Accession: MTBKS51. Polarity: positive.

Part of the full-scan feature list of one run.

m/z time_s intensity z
366.330 750 5.6e1 -
182.974 751 6.4e1 -
468.387 752 4.2e1 1
600.466 754 4.2e1 -
158.007 754 7.6e1 -
128.955 754 3.5e1 -
454.371 756 4.8e1 -
468.395 756 4.7e1 -
143.967 758 4.5e1 -
396.336 758 3.9e1 -
149.958 759 4.0e1 -
205.088 759 3.9e1 -
512.410 759 5.4e1 -
556.435 760 5.4e1 -
205.092 760 4.6e1 -
141.001 760 4.2e1 -
141.988 760 4.1e1 -
396.344 760 4.1e1 -
182.969 761 7.5e1 1
572.431 761 4.5e1 -
223.992 761 4.4e1 -
528.408 762 5.4e1 -
542.426 762 3.5e1 -
149.958 763 4.3e1 -
149.027 763 1.2e2 -
186.974 769 6.5e1 -
468.390 769 5.3e1 -
396.341 770 6.1e1 -
512.411 770 6.0e1 -
140.998 770 4.0e1 -
154.981 771 5.2e1 -
600.455 771 3.7e1 -
424.356 771 3.7e1 -
484.388 772 6.3e1 -
498.403 772 3.7e1 -
454.376 773 4.3e1 -
572.443 774 4.2e1 -
165.991 774 3.8e1 -
154.977 775 5.7e1 -
366.325 776 4.3e1 -
143.966 777 5.7e1 -
468.381 780 4.5e1 -
396.339 781 4.6e1 -
113.019 781 3.8e1 -
572.437 782 3.5e1 -
468.387 783 5.5e1 -
454.382 784 4.2e1 -
396.343 784 4.2e1 -
141.002 784 3.8e1 -
141.964 786 6.6e1 -
396.339 786 4.7e1 -
410.359 786 5.6e1 -
468.383 786 4.6e1 -
184.991 787 9.6e1 -
440.357 788 5.4e1 -
512.409 788 4.5e1 -
113.970 788 3.4e1 -
526.423 788 4.3e1 -
335.284 789 3.5e1 -
165.989 789 3.8e1 -
223.994 790 6.1e1 -
141.987 790 4.6e1 -
556.438 790 4.1e1 -
440.357 792 5.4e1 -
184.993 792 8.8e1 -
165.992 792 3.9e1 -
658.511 792 3.4e1 -
115.969 793 4.9e1 -
396.347 793 4.4e1 -
154.971 795 4.8e1 -
528.418 796 5.2e1 -
570.452 796 4.4e1 1
526.426 798 4.2e1 -
153.960 798 3.9e1 -
512.399 799 3.5e1 -
141.986 799 5.4e1 -
149.959 799 4.5e1 -
484.389 800 6.5e1 -
528.411 800 5.8e1 -
468.388 801 4.4e1 -
498.402 801 3.9e1 -
335.281 801 3.5e1 -
143.965 802 6.0e1 -
482.405 802 4.7e1 -
186.977 803 6.8e1 -
702.528 803 3.9e1 -
556.445 803 3.8e1 -
526.425 804 4.9e1 -
468.383 805 3.6e1 -
186.983 807 7.9e1 -
380.328 807 3.4e1 -
572.435 808 3.8e1 -
454.385 809 4.8e1 -
482.405 809 5.2e1 -
438.377 809 4.7e1 -
153.962 809 3.4e1 -
512.408 809 3.4e1 -
484.389 810 6.1e1 -
165.989 810 3.8e1 -
366.327 811 4.1e1 -
410.360 812 6.4e1 -
154.977 812 6.1e1 -
746.566 812 4.5e1 -
454.378 812 3.8e1 -
436.391 812 3.8e1 -
452.414 813 3.9e1 -
422.372 813 3.7e1 -
184.990 813 1.2e2 -
526.431 813 4.9e1 -
440.361 814 6.2e1 -
834.612 815 4.4e1 -
366.321 815 4.1e1 -
223.993 815 8.4e1 -
424.374 815 4.7e1 1
186.979 816 8.1e1 -
658.502 816 5.9e1 -
141.964 816 4.8e1 -
791.588 816 3.5e1 -
570.456 817 6.1e1 -
396.344 817 4.6e1 -
102.510 817 4.0e1 -
556.436 817 3.7e1 -
165.987 818 4.1e1 -
154.972 819 5.0e1 -
454.381 819 4.3e1 -
153.961 819 3.9e1 -
498.402 820 5.0e1 -
184.989 821 1.2e2 -
186.987 821 5.7e1 -
791.577 821 3.4e1 -
614.480 821 6.8e1 -
528.410 821 6.0e1 -
526.433 822 6.4e1 1
408.365 822 3.8e1 -
513.454 823 4.1e1 -
484.386 823 6.9e1 -
141.990 823 6.3e1 -
410.352 823 5.7e1 -
468.392 823 4.6e1 -
791.587 823 4.2e1 -
102.131 823 3.5e1 -
422.379 824 4.6e1 -
556.439 825 4.5e1 -
512.415 826 4.5e1 -
542.433 826 3.8e1 -
438.393 826 6.4e1 -
716.543 826 3.6e1 -
482.410 828 5.9e1 -
436.390 828 4.4e1 -
154.971 829 3.8e1 -
243.891 829 3.8e1 -
571.473 829 4.1e1 -
703.536 830 4.3e1 -
747.560 830 4.2e1 -
186.984 830 7.4e1 -
468.392 830 5.8e1 -
834.607 831 5.4e1 -
241.891 831 3.4e1 -
424.379 832 7.9e1 -
527.430 832 4.1e1 -
746.556 832 1.0e2 -
790.579 832 8.2e1 -
659.508 832 5.3e1 -
141.962 832 5.1e1 -
115.969 832 4.9e1 -
366.324 832 4.3e1 1
335.282 832 4.1e1 -
540.450 832 3.7e1 1
572.451 833 5.1e1 -
571.464 833 4.9e1 -
484.382 833 6.8e1 -
145.961 834 4.4e1 -
394.350 834 3.5e1 -
556.444 835 3.7e1 -
182.968 835 1.2e2 -
143.964 835 7.4e1 -
452.403 835 6.1e1 -
154.971 835 4.1e1 -
584.476 835 3.9e1 -
440.361 836 6.8e1 -
408.365 836 5.0e1 -
747.552 836 4.6e1 -
702.533 837 1.3e2 -
616.474 837 3.9e1 -
476.429 837 3.4e1 -
512.417 837 5.1e1 -
498.408 837 4.4e1 -
571.465 838 5.2e1 -
468.385 838 3.9e1 -
658.509 838 1.3e2 -
426.406 839 3.8e1 -
747.556 839 4.8e1 -
396.348 839 4.7e1 -
542.430 840 4.5e1 -
366.328 840 5.3e1 -
141.966 840 4.9e1 -
394.345 841 4.9e1 -
538.529 841 3.6e1 -
437.393 842 3.5e1 -
659.516 842 5.0e1 1
616.479 842 4.2e1 -
422.382 843 4.6e1 -
465.398 843 4.0e1 -
145.958 843 3.6e1 -
550.526 843 3.5e1 -
526.437 843 1.2e2 -
528.415 843 8.0e1 -
186.984 843 7.3e1 -
614.483 844 1.5e2 -
572.451 844 6.1e1 -
476.428 844 4.7e1 -
522.494 844 4.1e1 -
747.572 844 4.1e1 -
478.435 844 4.1e1 -
426.401 844 3.8e1 -
571.462 844 6.4e1 -
424.386 845 8.1e1 -
527.437 845 5.0e1 -
412.395 845 4.0e1 -
284.921 845 3.7e1 -
494.466 845 3.5e1 -
464.423 845 6.1e1 -
659.505 846 6.0e1 -
556.445 846 4.8e1 -
142.995 846 3.9e1 -
506.467 846 3.7e1 -
512.412 846 4.5e1 -
396.340 847 3.9e1 -
451.404 847 3.8e1 -
571.470 847 5.3e1 -
572.434 848 5.9e1 -
488.415 848 3.4e1 -
141.988 848 6.3e1 -
243.890 848 4.4e1 -
149.958 848 4.2e1 -
662.233 848 4.0e1 -
453.415 848 3.9e1 -
658.508 849 1.3e2 -
703.538 849 5.2e1 -
542.438 849 4.0e1 -
574.519 849 3.6e1 -
578.561 849 3.5e1 -
528.423 849 8.1e1 -
158.967 849 4.2e1 -
490.441 849 3.6e1 -
408.370 850 6.7e1 -
661.225 850 1.0e2 -
436.393 850 5.6e1 -
154.976 850 4.2e1 -
542.448 850 4.1e1 -
241.889 850 3.6e1 -
437.383 850 3.5e1 -
659.512 851 5.4e1 -
439.398 851 4.6e1 -
526.431 851 1.4e2 -
144.987 851 3.9e1 -
145.959 852 4.5e1 -
142.998 852 3.5e1 -
615.481 852 5.3e1 -
662.225 852 5.2e1 -
678.250 852 4.6e1 1
546.490 852 4.4e1 -
141.962 852 4.3e1 -
448.395 852 3.9e1 -
716.540 852 3.5e1 -
100.015 853 3.9e1 -
424.378 853 7.5e1 -
508.484 853 4.0e1 -
158.969 853 3.9e1 -
497.427 853 3.6e1 -
540.447 854 5.5e1 -
243.890 854 5.1e1 -
488.419 854 4.8e1 -
165.992 854 4.6e1 -
548.511 854 3.8e1 -
450.411 854 6.8e1 -
465.405 854 6.4e1 -
527.432 854 5.0e1 -
524.514 854 3.8e1 -
422.371 855 4.6e1 -
628.517 855 4.6e1 -
474.412 855 4.1e1 -
454.448 855 3.7e1 -
423.353 855 4.3e1 -
284.916 855 3.7e1 -
451.412 855 3.5e1 -
498.401 856 5.2e1 -
790.590 856 4.4e1 -
379.316 856 3.8e1 -
616.464 856 3.6e1 -
426.408 856 5.4e1 -
615.482 856 4.9e1 -
492.446 856 3.7e1 -
571.462 857 7.5e1 -
464.423 857 7.4e1 -
421.352 857 5.0e1 -
562.533 857 4.2e1 -
145.963 857 3.5e1 -
439.401 857 4.0e1 -
510.498 857 3.8e1 -
494.467 858 5.2e1 -
453.414 858 5.1e1 -
506.468 858 4.8e1 -
377.331 858 3.7e1 -
616.478 858 3.5e1 -
482.409 858 1.2e2 1
186.983 858 8.8e1 -
746.558 858 6.4e1 -
524.512 858 4.4e1 1
510.490 858 4.3e1 -
556.449 858 3.9e1 -
452.417 860 1.3e2 -
548.504 860 4.8e1 -
497.446 860 3.7e1 -
760.552 860 3.4e1 -
480.450 860 6.1e1 -
487.369 860 5.2e1 -
451.409 860 4.2e1 -
412.391 860 3.6e1 -
474.405 861 4.3e1 -
479.440 861 3.9e1 -
498.406 861 4.8e1 -
529.424 861 4.1e1 -
401.296 861 3.7e1 -
590.566 862 4.1e1 -
574.528 862 3.9e1 -
576.540 862 5.2e1 -
522.497 862 4.6e1 -
516.452 863 3.9e1 -
241.891 863 3.4e1 -
488.420 863 4.7e1 -
377.329 863 3.4e1 -
504.456 864 4.9e1 -
527.431 864 4.9e1 -
454.365 864 4.1e1 -
499.406 864 3.5e1 -
608.611 864 3.5e1 -
540.444 864 4.8e1 -
463.418 864 3.5e1 -
467.438 865 4.9e1 -
556.447 865 4.5e1 -
479.433 865 4.3e1 -
141.962 865 4.3e1 -
366.320 865 3.9e1 -
546.494 865 3.5e1 -
452.414 865 1.4e2 -
408.368 865 7.4e1 -
506.466 865 5.8e1 -
550.528 865 5.1e1 -
544.487 866 4.1e1 -
149.028 866 3.8e1 -
439.399 866 5.3e1 -
335.282 866 5.3e1 -
422.372 866 4.9e1 -
578.557 866 4.8e1 1
474.405 866 4.4e1 -
544.471 866 3.5e1 -
509.410 866 3.5e1 -
449.392 866 3.4e1 -
443.336 867 4.6e1 -
658.516 867 8.8e1 -
556.460 867 6.0e1 -
615.483 867 5.0e1 -
445.332 867 3.8e1 -
574.519 868 4.1e1 -
441.428 868 3.9e1 -
500.424 868 3.7e1 -
145.962 868 3.4e1 -
440.356 868 5.8e1 -
566.559 868 5.7e1 -
508.489 868 5.5e1 -
493.449 868 3.7e1 -
513.420 868 3.4e1 -
532.478 869 4.4e1 -
516.450 869 4.1e1 -
553.545 869 3.4e1 -
552.533 869 5.9e1 -
562.530 869 5.6e1 -
485.383 869 3.7e1 -
746.556 870 5.6e1 1
659.522 870 4.7e1 -
487.370 870 4.1e1 -
496.409 870 4.2e1 -
618.598 870 4.0e1 -
412.395 870 3.8e1 -
460.385 870 3.6e1 -
466.434 871 1.3e2 -
186.983 871 8.8e1 -
578.567 871 5.6e1 -
335.278 871 4.8e1 -
428.419 871 4.4e1 1
602.569 871 3.8e1 -
590.557 871 5.9e1 -
396.344 871 5.8e1 -
498.399 871 5.6e1 -
622.615 871 3.8e1 -
534.501 872 6.8e1 -
520.484 872 5.9e1 -
141.965 872 5.0e1 -
448.387 872 5.0e1 -
